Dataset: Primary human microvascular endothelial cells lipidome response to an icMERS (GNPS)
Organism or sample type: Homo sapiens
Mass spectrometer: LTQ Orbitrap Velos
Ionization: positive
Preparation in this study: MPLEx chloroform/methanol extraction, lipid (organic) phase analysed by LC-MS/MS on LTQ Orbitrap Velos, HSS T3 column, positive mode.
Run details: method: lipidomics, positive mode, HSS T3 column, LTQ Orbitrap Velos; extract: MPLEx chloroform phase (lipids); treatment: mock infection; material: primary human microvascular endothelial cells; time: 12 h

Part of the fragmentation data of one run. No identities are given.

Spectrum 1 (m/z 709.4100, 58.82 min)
322.0324 (24), 323.0179 (17), 324.0020 (31), 333.3719 (30), 335.3672 (15), 351.3699 (96), 352.3764 (40), 353.3876 (50), 563.6448 (4), 584.6530 (2), 585.5491 (3), 597.5880 (3), 649.6602 (2), 652.0041 (2), 652.8594 (3), 653.5891 (20), 690.5470 (13), 691.6398 (44), 692.4449 (100)

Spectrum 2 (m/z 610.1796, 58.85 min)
147.0652 (6), 149.0444 (21), 167.0551 (3), 221.0838 (41), 225.0423 (3), 239.0943 (14), 266.9983 (19), 281.0504 (27), 285.0088 (38), 299.0609 (20), 326.9648 (4), 344.9757 (6), 355.0690 (100), 400.9835 (22), 415.0355 (10), 418.9942 (7)

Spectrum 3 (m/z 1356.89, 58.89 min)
566.6942 (3), 567.6656 (5), 568.6379 (9), 569.6650 (3), 772.7328 (3), 773.7463 (3), 788.6938 (100), 789.7000 (99), 790.6940 (39), 791.7041 (7)

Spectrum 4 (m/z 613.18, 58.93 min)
147.0647 (6), 149.0442 (25), 150.0431 (5), 151.0412 (7), 221.0836 (34), 222.0842 (23), 223.0797 (19), 224.0808 (7), 239.0945 (10), 240.0943 (8), 241.0892 (6), 264.2676 (50), 266.9979 (8), 267.9992 (10), 268.9956 (9), 281.0500 (13), 282.0504 (18), 283.0472 (16), 284.0478 (10), 285.0087 (16), 286.0088 (17), 287.0053 (19), 288.0060 (8), 299.0609 (10), 300.0611 (7), 301.0578 (12), 302.0580 (6), 355.0690 (35), 356.0692 (85), 357.0664 (100), 358.0667 (98), 401.9834 (8), 402.9806 (15), 403.9815 (17), 417.0329 (11), 418.0332 (14)

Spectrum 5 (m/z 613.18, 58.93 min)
221.1898 (3), 222.1216 (4), 223.1199 (3), 264.3044 (15), 265.2803 (4), 269.2069 (3), 281.0603 (3), 282.0898 (3), 283.1004 (6), 284.0564 (3), 355.0986 (39), 356.1407 (83), 357.1288 (94), 358.1226 (100), 371.1074 (2), 372.1582 (4), 373.2712 (6), 374.2327 (6), 418.1987 (2), 556.5922 (4), 557.4476 (6), 580.2583 (14), 594.6697 (3), 596.0566 (15)

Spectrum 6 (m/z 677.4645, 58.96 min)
509.2795 (9), 565.3423 (100), 621.4045 (55), 677.4667 (11)

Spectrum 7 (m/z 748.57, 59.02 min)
124.9994 (3), 184.0728 (100), 185.0762 (21), 186.0771 (8), 280.2988 (11), 292.2995 (3), 607.5497 (2), 624.5690 (2)

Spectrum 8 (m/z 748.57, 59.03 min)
184.0476 (26), 185.0732 (5), 364.2803 (2), 605.6398 (9), 606.6728 (12), 607.6436 (100)

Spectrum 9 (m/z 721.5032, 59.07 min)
95.0849 (3), 123.1167 (2), 184.0727 (100), 185.0764 (12), 495.2307 (3), 579.5274 (4), 580.5369 (46)

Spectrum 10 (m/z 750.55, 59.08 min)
184.1012 (29), 185.1178 (5), 203.1795 (2), 361.3876 (13), 364.2698 (57), 365.3232 (4), 387.4369 (24), 390.2686 (85), 393.3803 (2), 478.3765 (5), 484.2726 (2), 548.6172 (2), 562.7014 (3), 605.6903 (4), 606.5778 (14), 607.6279 (67), 608.5240 (53), 609.5822 (100), 625.6536 (11), 626.5640 (2), 627.5425 (3), 641.7604 (2), 651.8323 (14), 652.6654 (4), 653.3398 (3), 663.5255 (61), 664.6586 (12), 689.6143 (2), 704.6532 (4), 707.6235 (35), 715.8616 (5), 721.1099 (3), 731.8306 (5), 732.6586 (23), 733.9540 (8)

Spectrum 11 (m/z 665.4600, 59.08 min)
383.1396 (4), 384.1427 (9), 385.1457 (6), 439.2015 (11), 440.2050 (38), 441.2082 (35), 495.2644 (13), 496.2679 (74), 497.2705 (100), 552.3312 (10), 553.3336 (22), 609.3964 (2)

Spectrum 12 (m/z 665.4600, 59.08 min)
552.4255 (7), 553.3689 (12), 608.4302 (27), 609.4000 (100), 610.0220 (3)

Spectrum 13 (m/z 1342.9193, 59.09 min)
329.9896 (13), 495.6606 (15), 496.4068 (27), 512.2549 (14), 568.5814 (12), 595.5801 (11), 606.1899 (5), 607.3551 (12), 608.4871 (7), 623.9158 (36), 624.8939 (9), 663.7125 (88), 664.6420 (85), 679.5914 (8), 758.8984 (64), 760.5297 (25), 777.8724 (20), 837.6897 (42), 978.8588 (39), 1137.9467 (11), 1325.2946 (96), 1326.0590 (100)

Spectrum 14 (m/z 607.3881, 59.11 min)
383.1394 (6), 439.2017 (37), 495.2639 (100), 551.3271 (17)

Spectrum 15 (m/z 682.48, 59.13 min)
163.1705 (4), 190.1982 (4), 283.1791 (4), 284.3315 (3), 333.3452 (3), 334.2724 (5), 354.3066 (4), 363.2418 (4), 371.2075 (4), 383.4665 (4), 397.4348 (3), 409.4349 (8), 411.3394 (6), 413.2076 (3), 427.0834 (3), 445.5068 (5), 461.4541 (7), 503.1804 (6), 529.5338 (6), 535.6254 (10), 537.7225 (4), 549.6392 (25), 552.5175 (3), 564.7299 (3), 578.7621 (4), 581.5179 (3), 585.7326 (6), 626.5157 (16), 636.7612 (6), 647.6136 (3), 648.8369 (7), 650.6957 (3), 652.6232 (3), 664.8626 (52), 665.6053 (100), 666.7507 (5)

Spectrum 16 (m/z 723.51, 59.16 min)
184.0799 (20), 185.1050 (5), 186.0869 (4), 187.0719 (4), 280.3397 (3), 450.6980 (2), 452.4323 (3), 467.4926 (3), 484.5760 (3), 509.4321 (3), 545.6880 (2), 577.7136 (2), 579.7239 (7), 580.6349 (8), 581.8201 (21), 582.6339 (55), 583.3469 (3), 608.3447 (10), 647.7719 (4), 663.6896 (44), 664.5895 (100), 665.4628 (7), 667.4604 (10), 704.8777 (6), 705.7668 (11), 706.7531 (6)

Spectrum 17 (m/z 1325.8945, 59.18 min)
327.0211 (3), 383.2326 (4), 439.2683 (10), 440.2814 (4), 495.3141 (33), 496.3079 (18), 550.7883 (2), 551.4179 (24), 552.4163 (14), 607.4518 (37), 608.4199 (28), 663.4895 (100), 664.5024 (88)

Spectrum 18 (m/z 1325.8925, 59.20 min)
383.1648 (2), 439.2274 (6), 495.2966 (26), 551.3386 (25), 607.4082 (35), 663.5056 (100)

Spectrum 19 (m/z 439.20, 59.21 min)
327.0771 (100), 328.0808 (9), 383.1396 (96), 384.1431 (11), 439.2022 (35)

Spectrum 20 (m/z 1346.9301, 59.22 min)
638.7858 (4), 639.7576 (17), 656.7738 (51), 657.8029 (43), 664.7001 (5), 666.6806 (3), 711.5443 (3), 762.6078 (8), 763.7872 (14), 819.9485 (8), 834.4688 (3), 981.8634 (28), 983.2342 (3), 1142.7639 (24), 1143.8813 (100), 1234.4917 (8), 1270.7222 (9), 1300.0624 (8)

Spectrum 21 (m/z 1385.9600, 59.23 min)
550.1742 (21), 723.5702 (14), 783.3456 (18), 788.7104 (4), 814.7993 (7), 1002.9420 (14), 1020.9620 (91), 1021.9465 (68), 1172.1556 (24), 1183.0439 (100), 1184.0564 (48)

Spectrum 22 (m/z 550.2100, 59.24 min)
95.0848 (2), 147.0650 (7), 149.0443 (25), 167.0546 (3), 207.0318 (9), 221.0836 (100), 225.0421 (30), 239.0941 (33), 264.2677 (10), 265.2708 (10), 281.0500 (21), 295.1019 (35), 299.0605 (16), 313.1124 (2), 355.0681 (9), 369.1202 (27)

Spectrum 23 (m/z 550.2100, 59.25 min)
221.0723 (35), 238.9437 (5), 264.2980 (4), 265.2967 (5), 295.1091 (20), 369.1154 (33), 442.4506 (3), 443.2412 (21), 493.4957 (3), 517.1776 (5), 531.6627 (11), 533.1183 (100)

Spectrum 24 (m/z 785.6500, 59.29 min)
184.0860 (100), 643.5958 (3), 644.6075 (24), 767.6809 (17)

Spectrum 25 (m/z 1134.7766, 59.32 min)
612.6764 (5), 630.6790 (63), 648.7139 (13), 792.7529 (6), 810.6508 (5), 954.7902 (15), 972.8152 (14), 1116.8435 (100)

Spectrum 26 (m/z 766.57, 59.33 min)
280.2983 (3), 361.3016 (6), 364.3188 (6), 378.2768 (100), 379.0131 (3), 389.3221 (42), 390.3067 (6), 403.4119 (2), 404.3325 (6), 406.3411 (26), 625.5997 (7), 748.6708 (21)

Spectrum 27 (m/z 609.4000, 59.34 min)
439.2046 (3), 440.2060 (6), 441.2076 (8), 495.2663 (5), 496.2675 (46), 497.2701 (100), 552.3306 (15), 553.3329 (71), 609.3950 (14)

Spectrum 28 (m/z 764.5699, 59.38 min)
184.0927 (100), 185.0798 (22), 186.1951 (5), 264.2890 (6), 361.3894 (5), 404.4270 (24), 478.3826 (3), 579.6256 (76), 584.6348 (9), 663.5259 (11), 665.3789 (3), 721.0901 (6), 746.7209 (12)

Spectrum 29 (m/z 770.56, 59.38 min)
93.0693 (2), 95.0850 (4), 109.1007 (3), 121.1007 (3), 123.1165 (2), 135.1164 (2), 164.0078 (3), 184.0727 (14), 205.1944 (5), 267.2670 (3), 271.2411 (4), 332.2935 (4), 341.3038 (49), 363.2886 (2), 395.3142 (3), 628.5328 (2), 629.5478 (100)

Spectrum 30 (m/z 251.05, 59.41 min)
85.1093 (8), 107.1013 (5), 191.1776 (13), 205.2343 (32), 209.0244 (6), 233.2745 (100), 234.1424 (11)

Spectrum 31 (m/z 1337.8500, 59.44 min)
629.8511 (19), 631.0594 (29), 690.5222 (16), 798.9548 (18), 969.6739 (79), 971.4116 (35), 972.8831 (42), 1117.2300 (50), 1135.1891 (100), 1136.9641 (64), 1176.1897 (49), 1320.1097 (82)

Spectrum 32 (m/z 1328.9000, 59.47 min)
328.1318 (3), 383.1208 (3), 384.3353 (3), 385.3222 (3), 439.1183 (5), 440.1976 (8), 442.3150 (3), 495.3636 (27), 496.3697 (22), 497.3271 (10), 498.2749 (3), 551.4430 (11), 552.3647 (28), 553.3292 (16), 554.4586 (5), 607.4032 (13), 608.4061 (40), 609.4881 (28), 610.8304 (4), 662.8699 (4), 663.5956 (32), 664.5579 (100), 665.5161 (88), 666.6251 (22), 760.7074 (2), 1004.1839 (2), 1146.0831 (2)

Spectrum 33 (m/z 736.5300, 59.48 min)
124.9993 (4), 184.0728 (100), 185.0763 (19), 186.0770 (9), 227.2000 (6), 228.2039 (3), 266.2835 (44), 283.2635 (4), 284.2657 (4), 292.2997 (6), 294.3145 (13), 295.3178 (4), 312.2931 (2), 495.2621 (8), 551.3270 (6), 607.3815 (2)

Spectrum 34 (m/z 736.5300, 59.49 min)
184.1007 (100), 185.1231 (24), 186.2292 (6), 228.2075 (14), 266.3134 (43), 269.3085 (3), 283.2817 (19), 284.3492 (14), 285.3140 (4), 311.3709 (14), 312.3555 (7), 429.2816 (5), 465.3943 (9), 547.7010 (4), 551.6135 (18), 595.1346 (4), 595.7905 (5), 607.4849 (8), 641.3308 (3), 663.5759 (95), 664.4315 (4), 676.6838 (3), 693.6285 (3), 701.8282 (5), 718.6516 (11), 719.6439 (13)

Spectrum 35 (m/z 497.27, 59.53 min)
328.0796 (1), 383.1392 (3), 384.1432 (11), 385.1459 (7), 439.2019 (6), 440.2052 (45), 441.2083 (41), 497.2704 (100)

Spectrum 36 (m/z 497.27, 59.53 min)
384.3289 (6), 439.6871 (29), 440.3251 (100), 441.1787 (22)

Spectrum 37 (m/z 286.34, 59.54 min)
113.0766 (8), 149.1606 (23), 177.0710 (5), 231.2152 (6), 242.8784 (8), 251.2259 (72), 268.2780 (100), 269.2436 (86), 270.1147 (27), 271.0617 (30)

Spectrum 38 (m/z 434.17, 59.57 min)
96.1284 (11), 123.1569 (32), 137.0836 (24), 138.1102 (19), 164.1777 (13), 205.1324 (16), 206.1641 (19), 275.2569 (8), 276.2851 (21), 280.2389 (35), 281.2337 (10), 289.2261 (37), 305.3404 (21), 321.2674 (11), 323.0340 (13), 327.3315 (10), 338.3564 (54), 363.4473 (17), 364.3500 (35), 373.4214 (13), 386.4684 (37), 399.3661 (37), 400.3437 (10), 402.7998 (17), 406.4298 (8), 415.4980 (100), 417.3202 (63)

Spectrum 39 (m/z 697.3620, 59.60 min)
323.3524 (100), 340.0527 (29), 678.7117 (4), 680.2676 (87)

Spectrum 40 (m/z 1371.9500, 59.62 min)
309.2906 (19), 347.0973 (10), 353.2381 (7), 511.5222 (3), 534.2920 (7), 584.1090 (11), 682.6840 (11), 716.4100 (11), 760.8564 (23), 786.7502 (6), 787.4854 (4), 788.6299 (100), 797.2240 (7), 800.7576 (7), 879.6418 (7), 904.8539 (8), 994.9738 (7), 1005.9308 (7), 1007.0706 (14), 1019.7318 (12), 1044.0989 (4), 1049.0310 (14), 1053.8181 (11), 1158.0171 (11), 1168.9272 (5), 1170.1038 (5), 1184.0775 (7), 1213.9875 (6), 1276.2834 (16), 1353.9611 (6)
